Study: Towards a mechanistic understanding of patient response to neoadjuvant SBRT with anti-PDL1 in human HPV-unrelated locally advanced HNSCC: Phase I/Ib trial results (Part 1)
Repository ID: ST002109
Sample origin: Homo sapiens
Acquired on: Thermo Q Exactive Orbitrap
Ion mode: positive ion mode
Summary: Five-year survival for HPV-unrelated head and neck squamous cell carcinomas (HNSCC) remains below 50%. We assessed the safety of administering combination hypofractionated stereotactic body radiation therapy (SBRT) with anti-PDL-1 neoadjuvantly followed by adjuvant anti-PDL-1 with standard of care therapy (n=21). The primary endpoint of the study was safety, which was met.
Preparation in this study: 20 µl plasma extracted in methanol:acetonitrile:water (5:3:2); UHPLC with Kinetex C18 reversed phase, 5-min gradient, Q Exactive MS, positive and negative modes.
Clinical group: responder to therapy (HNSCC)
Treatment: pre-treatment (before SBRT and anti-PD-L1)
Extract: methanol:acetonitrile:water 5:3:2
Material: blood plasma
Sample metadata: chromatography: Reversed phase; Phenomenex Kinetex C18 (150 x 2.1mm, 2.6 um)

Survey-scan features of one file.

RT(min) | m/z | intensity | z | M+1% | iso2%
4.47 | 190.107 | 2.9e4 | - | - | -
4.48 | 290.308 | 1.3e5 | - | - | -
4.48 | 293.231 | 5.0e4 | - | - | -
4.48 | 165.055 | 3.0e4 | - | - | -
4.50 | 109.023 | 3.1e4 | - | - | -
4.50 | 128.082 | 2.7e4 | - | - | -
4.51 | 290.303 | 8.8e4 | - | - | -
4.51 | 295.932 | 8.7e4 | - | - | -
4.51 | 150.077 | 2.8e4 | - | - | -
4.51 | 240.180 | 4.9e4 | - | - | -
4.51 | 359.006 | 3.7e4 | - | - | -
4.51 | 137.071 | 3.5e4 | - | - | -
4.51 | 156.077 | 3.4e4 | - | - | -
4.51 | 228.232 | 3.3e4 | - | - | -
4.51 | 94.546 | 3.3e4 | - | - | -
4.51 | 130.159 | 2.6e4 | - | - | -
4.52 | 182.117 | 3.1e4 | - | - | -
4.53 | 676.047 | 3.3e4 | - | - | -
4.54 | 658.224 | 4.2e4 | - | - | -
4.54 | 357.066 | 3.5e4 | - | - | -
4.54 | 109.065 | 3.3e4 | - | - | -
4.54 | 292.962 | 4.9e4 | - | - | -
4.54 | 248.095 | 3.1e4 | - | - | -
4.55 | 482.153 | 4.2e4 | - | - | -
4.55 | 335.019 | 3.5e4 | - | - | -
4.55 | 359.027 | 3.4e4 | - | - | -
4.55 | 211.169 | 3.0e4 | - | - | -
4.55 | 269.247 | 2.9e4 | - | - | -
4.55 | 345.019 | 2.6e4 | - | - | -
4.56 | 128.082 | 3.4e4 | - | - | -
4.56 | 85.048 | 2.8e4 | - | - | -
4.56 | 100.510 | 2.7e4 | - | - | -
4.57 | 355.011 | 1.0e5 | - | - | -
4.57 | 195.102 | 4.1e4 | - | - | -
4.57 | 214.107 | 3.9e4 | - | - | -
4.57 | 447.099 | 3.8e4 | - | - | -
4.57 | 115.087 | 3.5e4 | - | - | -
4.57 | 227.164 | 3.3e4 | - | - | -
4.57 | 539.145 | 3.3e4 | - | - | -
4.57 | 152.082 | 3.3e4 | - | - | -
